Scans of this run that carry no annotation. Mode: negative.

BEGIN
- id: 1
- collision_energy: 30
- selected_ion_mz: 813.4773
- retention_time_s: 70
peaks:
61.990	1
738.516	1
739.501	6
750.524	1
750.551	2
753.583	1
791.497	3
813.481	100
END

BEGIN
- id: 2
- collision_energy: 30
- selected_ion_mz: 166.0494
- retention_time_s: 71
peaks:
45.992	72
61.989	100
75.995	74
77.038	56
79.956	38
108.019	66
166.048	82
END

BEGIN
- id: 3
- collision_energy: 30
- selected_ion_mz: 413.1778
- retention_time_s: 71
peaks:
43.021	12
59.012	17
61.988	35
71.015	15
78.917	16
81.037	12
85.028	37
95.050	18
97.029	33
137.064	32
163.117	17
175.111	36
265.154	22
293.175	100
321.239	8
325.200	65
325.209	16
345.248	33
END

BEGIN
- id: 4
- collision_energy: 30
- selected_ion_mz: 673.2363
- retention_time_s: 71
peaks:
275.205	4
397.121	4
593.243	100
593.359	2
637.265	2
673.238	6
END

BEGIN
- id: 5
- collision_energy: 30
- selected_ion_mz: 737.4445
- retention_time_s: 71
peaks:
303.230	1
737.451	100
END

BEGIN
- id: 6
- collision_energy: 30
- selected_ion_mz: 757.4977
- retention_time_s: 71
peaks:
253.215	4
293.243	1
503.277	1
521.286	23
737.422	1
737.460	1
755.077	1
757.503	100
END

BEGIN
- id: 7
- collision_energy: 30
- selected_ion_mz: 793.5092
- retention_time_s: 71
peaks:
793.515	100
END

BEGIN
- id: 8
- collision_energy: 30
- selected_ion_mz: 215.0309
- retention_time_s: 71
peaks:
44.998	16
59.013	57
106.046	55
107.053	85
135.045	100
155.062	20
END

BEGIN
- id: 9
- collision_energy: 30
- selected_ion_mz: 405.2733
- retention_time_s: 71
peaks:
78.961	3
96.959	3
134.983	1
405.277	100
END

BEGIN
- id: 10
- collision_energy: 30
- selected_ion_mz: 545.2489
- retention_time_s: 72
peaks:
249.188	100
END

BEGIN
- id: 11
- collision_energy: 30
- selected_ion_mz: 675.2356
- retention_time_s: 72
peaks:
593.241	100
595.235	51
END

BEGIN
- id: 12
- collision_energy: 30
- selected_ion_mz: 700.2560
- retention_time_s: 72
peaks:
593.243	100
637.275	7
700.264	4
END

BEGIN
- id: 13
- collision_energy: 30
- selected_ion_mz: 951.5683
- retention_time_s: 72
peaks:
722.394	1
863.451	1
863.486	3
919.558	12
948.522	4
951.575	100
END

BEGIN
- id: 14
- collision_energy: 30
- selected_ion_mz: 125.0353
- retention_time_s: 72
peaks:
42.000	100
END

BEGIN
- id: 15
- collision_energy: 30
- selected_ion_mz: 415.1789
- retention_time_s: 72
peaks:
59.013	6
69.035	7
78.919	21
129.090	9
139.118	28
163.044	30
223.134	23
253.210	100
267.202	51
271.205	19
293.167	27
415.184	80
END

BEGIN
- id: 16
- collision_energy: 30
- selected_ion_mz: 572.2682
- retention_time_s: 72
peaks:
61.988	100
253.100	9
274.190	8
275.194	17
275.203	33
276.199	33
276.219	10
375.223	20
END

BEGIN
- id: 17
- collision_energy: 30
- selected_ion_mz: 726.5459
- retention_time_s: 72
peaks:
59.012	1
89.027	2
179.055	1
271.222	2
303.233	2
304.239	1
546.468	5
546.489	7
564.497	9
726.552	100
END

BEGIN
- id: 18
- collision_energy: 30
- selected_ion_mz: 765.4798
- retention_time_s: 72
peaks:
765.483	100
END

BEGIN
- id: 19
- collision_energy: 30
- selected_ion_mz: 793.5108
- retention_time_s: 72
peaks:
791.001	1
793.515	100
END

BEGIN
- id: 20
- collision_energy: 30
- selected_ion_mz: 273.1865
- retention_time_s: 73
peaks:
41.999	14
59.012	3
85.028	3
97.034	5
98.955	5
125.036	100
169.076	11
188.000	11
END

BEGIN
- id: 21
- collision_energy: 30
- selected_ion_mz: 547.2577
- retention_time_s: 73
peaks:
59.014	7
97.030	35
122.986	40
137.058	37
237.106	55
251.203	57
299.045	39
459.262	96
475.255	78
503.218	100
END

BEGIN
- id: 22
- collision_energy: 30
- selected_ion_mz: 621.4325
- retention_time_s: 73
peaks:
59.014	28
101.027	4
486.225	12
513.240	15
577.247	100
END

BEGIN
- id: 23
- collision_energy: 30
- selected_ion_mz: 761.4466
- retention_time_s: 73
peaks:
761.375	1
761.454	100
761.522	1
END

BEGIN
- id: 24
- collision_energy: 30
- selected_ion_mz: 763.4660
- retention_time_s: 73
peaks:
763.468	100
END

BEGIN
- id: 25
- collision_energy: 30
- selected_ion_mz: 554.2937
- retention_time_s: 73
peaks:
61.989	100
END

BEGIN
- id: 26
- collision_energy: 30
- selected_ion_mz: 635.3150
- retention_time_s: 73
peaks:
59.015	14
101.023	4
125.035	100
END

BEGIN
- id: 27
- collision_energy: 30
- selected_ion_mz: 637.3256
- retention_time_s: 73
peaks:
125.034	24
513.247	3
555.264	3
593.238	100
END

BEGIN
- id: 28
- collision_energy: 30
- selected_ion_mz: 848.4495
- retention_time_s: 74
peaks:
736.512	11
763.460	89
763.489	8
766.466	3
766.493	23
774.516	8
774.591	11
810.659	6
848.440	100
END

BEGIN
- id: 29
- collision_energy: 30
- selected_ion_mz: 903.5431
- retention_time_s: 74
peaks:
722.511	1
723.508	2
900.616	1
903.550	100
END

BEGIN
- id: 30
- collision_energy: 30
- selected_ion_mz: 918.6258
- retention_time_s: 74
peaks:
125.035	100
778.571	30
903.539	16
903.573	16
END

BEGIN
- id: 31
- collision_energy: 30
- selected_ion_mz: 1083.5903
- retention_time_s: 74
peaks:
125.035	45
275.206	4
301.210	9
379.114	31
415.137	5
673.354	77
681.338	42
957.495	33
957.554	100
END

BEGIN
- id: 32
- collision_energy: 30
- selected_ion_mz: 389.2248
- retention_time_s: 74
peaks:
59.015	81
69.033	4
107.090	44
132.056	6
135.077	12
149.097	13
165.043	14
181.084	21
227.201	40
247.066	100
255.226	25
END

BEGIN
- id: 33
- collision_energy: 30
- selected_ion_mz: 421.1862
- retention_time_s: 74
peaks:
59.014	34
61.987	46
78.958	52
125.037	49
127.039	74
163.074	56
187.114	100
END

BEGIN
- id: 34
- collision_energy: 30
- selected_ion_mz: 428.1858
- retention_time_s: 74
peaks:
61.988	100
93.031	2
END

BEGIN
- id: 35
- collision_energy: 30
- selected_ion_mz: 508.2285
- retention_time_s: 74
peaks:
71.014	7
96.961	44
164.986	23
379.002	52
508.231	100
END

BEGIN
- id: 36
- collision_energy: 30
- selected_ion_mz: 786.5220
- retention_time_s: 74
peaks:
179.053	7
570.485	7
712.538	5
723.507	24
726.550	68
726.596	3
750.553	100
786.518	80
END

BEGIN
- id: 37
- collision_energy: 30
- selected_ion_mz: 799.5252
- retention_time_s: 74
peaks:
61.990	73
724.530	100
725.512	50
725.558	50
END

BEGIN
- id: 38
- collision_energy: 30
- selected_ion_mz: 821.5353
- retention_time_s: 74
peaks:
61.989	3
281.244	2
329.254	2
333.203	2
700.510	5
701.482	5
763.440	11
771.569	1
821.545	100
END

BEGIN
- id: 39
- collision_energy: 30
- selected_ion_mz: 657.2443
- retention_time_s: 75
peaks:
140.011	17
577.243	100
577.281	11
END

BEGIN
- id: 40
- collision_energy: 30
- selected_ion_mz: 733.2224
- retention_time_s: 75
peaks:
125.036	5
531.156	11
607.174	40
607.184	8
657.495	100
END

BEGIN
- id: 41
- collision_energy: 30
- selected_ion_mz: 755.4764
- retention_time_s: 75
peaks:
519.271	100
END

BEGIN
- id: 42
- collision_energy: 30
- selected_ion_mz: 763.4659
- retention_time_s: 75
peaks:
763.468	100
END

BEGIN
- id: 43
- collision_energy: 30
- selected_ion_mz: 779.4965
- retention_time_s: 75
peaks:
331.268	2
763.472	100
779.493	34
END

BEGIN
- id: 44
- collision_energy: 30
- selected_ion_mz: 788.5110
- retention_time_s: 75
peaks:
275.193	3
281.251	15
319.223	5
714.515	33
714.546	16
725.532	16
728.560	76
738.498	27
738.519	5
750.553	100
752.559	30
756.433	5
756.507	5
756.537	8
END

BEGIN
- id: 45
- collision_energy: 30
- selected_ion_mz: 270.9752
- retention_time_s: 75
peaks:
96.961	100
99.010	2
100.937	6
139.049	4
END

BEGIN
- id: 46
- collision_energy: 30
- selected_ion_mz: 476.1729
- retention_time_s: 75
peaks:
61.989	47
192.007	8
283.261	100
419.259	4
END

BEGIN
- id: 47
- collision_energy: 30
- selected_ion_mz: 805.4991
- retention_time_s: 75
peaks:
61.990	6
255.165	2
527.257	17
723.484	8
730.576	9
731.571	100
731.599	25
743.555	7
744.548	3
753.551	21
755.550	4
755.591	44
END

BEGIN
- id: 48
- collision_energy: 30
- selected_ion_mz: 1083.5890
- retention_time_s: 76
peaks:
125.035	50
235.087	3
301.211	6
379.114	4
397.121	4
397.142	7
427.217	3
655.324	38
673.337	5
681.331	21
681.348	22
699.351	16
699.376	4
749.523	6
957.553	100
END

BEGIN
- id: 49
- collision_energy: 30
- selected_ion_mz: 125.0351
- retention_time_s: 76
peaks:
42.000	100
END

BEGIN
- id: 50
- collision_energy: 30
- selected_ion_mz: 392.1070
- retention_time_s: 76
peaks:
112.037	16
124.009	7
142.049	100
149.034	27
170.047	3
177.039	26
223.074	23
END

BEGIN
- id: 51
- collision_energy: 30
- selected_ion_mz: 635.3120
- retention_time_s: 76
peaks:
122.978	3
125.035	100
END

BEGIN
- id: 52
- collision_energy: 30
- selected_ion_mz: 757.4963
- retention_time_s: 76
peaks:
152.996	1
253.217	3
293.251	2
503.288	1
521.286	34
631.176	1
757.500	100
END

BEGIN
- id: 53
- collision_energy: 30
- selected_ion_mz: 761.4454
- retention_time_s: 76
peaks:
757.514	2
761.451	100
END

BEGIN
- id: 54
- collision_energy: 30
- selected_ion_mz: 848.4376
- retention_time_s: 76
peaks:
61.987	3
116.928	3
761.446	46
763.450	30
763.475	33
763.509	14
766.465	17
766.492	12
766.529	6
774.529	17
774.578	7
788.596	7
810.650	2
814.577	4
816.560	9
848.447	100
END

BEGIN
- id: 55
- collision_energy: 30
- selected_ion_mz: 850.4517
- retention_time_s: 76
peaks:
763.489	4
765.479	66
776.545	22
776.566	21
776.603	2
850.460	100
END

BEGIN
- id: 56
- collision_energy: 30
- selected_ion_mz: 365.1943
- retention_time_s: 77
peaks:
95.050	4
97.027	6
109.070	2
111.081	4
127.075	2
137.063	6
139.072	10
141.092	6
155.071	8
161.094	4
175.113	3
189.090	4
191.107	3
193.125	2
347.258	100
END

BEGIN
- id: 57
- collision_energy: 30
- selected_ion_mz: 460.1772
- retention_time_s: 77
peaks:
61.989	100
403.252	49
403.273	18
END

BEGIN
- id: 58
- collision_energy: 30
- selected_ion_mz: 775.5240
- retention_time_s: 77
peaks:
61.988	15
737.533	22
737.560	14
775.530	100
END

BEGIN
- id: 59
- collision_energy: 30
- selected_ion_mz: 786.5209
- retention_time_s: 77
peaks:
119.039	1
508.232	5
588.512	1
712.492	1
723.508	1
726.527	1
726.544	1
726.573	3
750.556	32
750.590	1
750.626	1
786.531	100
END

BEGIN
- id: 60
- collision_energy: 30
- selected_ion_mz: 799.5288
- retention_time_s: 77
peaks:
61.989	100
275.205	6
722.492	5
725.535	53
739.558	5
753.530	5
781.526	7
786.523	6
799.533	55
END

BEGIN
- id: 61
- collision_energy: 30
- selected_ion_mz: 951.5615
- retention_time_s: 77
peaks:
863.473	23
863.499	10
919.550	100
END

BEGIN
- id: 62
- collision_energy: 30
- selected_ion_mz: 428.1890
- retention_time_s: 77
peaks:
61.989	100
END

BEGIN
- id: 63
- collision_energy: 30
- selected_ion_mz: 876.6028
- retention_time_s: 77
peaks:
750.552	100
774.518	3
774.554	3
814.610	3
846.633	2
876.600	9
END

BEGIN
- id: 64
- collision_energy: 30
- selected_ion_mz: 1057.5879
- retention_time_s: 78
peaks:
125.035	29
275.202	29
379.121	28
655.332	45
673.335	23
673.359	51
750.575	15
931.512	14
931.547	100
END

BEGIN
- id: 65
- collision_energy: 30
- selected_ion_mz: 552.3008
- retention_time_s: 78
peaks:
61.988	52
255.234	100
256.239	75
363.247	89
END

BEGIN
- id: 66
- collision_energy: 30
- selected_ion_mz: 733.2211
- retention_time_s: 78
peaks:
125.036	59
531.168	87
607.179	100
END

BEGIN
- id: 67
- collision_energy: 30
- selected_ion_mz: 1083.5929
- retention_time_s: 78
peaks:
125.036	60
275.199	12
301.219	28
379.122	17
397.138	19
493.269	7
655.312	9
655.343	16
681.329	12
681.357	26
681.392	6
683.337	13
699.360	31
700.368	34
749.503	7
957.523	34
957.565	100
957.618	22
END

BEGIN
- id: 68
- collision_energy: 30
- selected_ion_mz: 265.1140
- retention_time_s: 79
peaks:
79.960	3
96.961	100
END

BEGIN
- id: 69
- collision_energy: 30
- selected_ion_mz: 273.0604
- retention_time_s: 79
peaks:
42.000	6
61.989	10
96.959	10
98.961	8
125.035	100
188.002	17
265.153	3
END

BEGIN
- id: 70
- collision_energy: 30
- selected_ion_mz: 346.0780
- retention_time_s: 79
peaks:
61.987	8
98.027	20
99.006	4
112.046	13
124.008	14
126.020	32
143.039	24
151.995	100
186.043	39
END

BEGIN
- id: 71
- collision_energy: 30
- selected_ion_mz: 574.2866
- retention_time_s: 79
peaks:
61.989	100
277.212	19
END

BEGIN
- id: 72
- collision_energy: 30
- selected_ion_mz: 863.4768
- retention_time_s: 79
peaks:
736.538	8
737.530	4
737.560	6
753.531	1
831.557	2
836.535	7
863.487	100
END

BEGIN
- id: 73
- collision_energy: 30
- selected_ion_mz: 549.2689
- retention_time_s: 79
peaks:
253.076	8
253.215	100
299.033	15
END

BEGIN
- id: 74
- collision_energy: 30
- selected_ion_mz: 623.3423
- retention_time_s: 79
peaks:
61.987	8
143.035	9
253.089	35
283.236	8
283.248	12
327.230	100
327.260	8
579.249	26
END

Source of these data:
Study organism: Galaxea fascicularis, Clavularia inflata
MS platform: ABI Sciex 6600 TripleTOF
Treatment: control (27 °C)
Time: 72 h
Method: HILIC, negative mode
Material: whole coral holobiont
Sample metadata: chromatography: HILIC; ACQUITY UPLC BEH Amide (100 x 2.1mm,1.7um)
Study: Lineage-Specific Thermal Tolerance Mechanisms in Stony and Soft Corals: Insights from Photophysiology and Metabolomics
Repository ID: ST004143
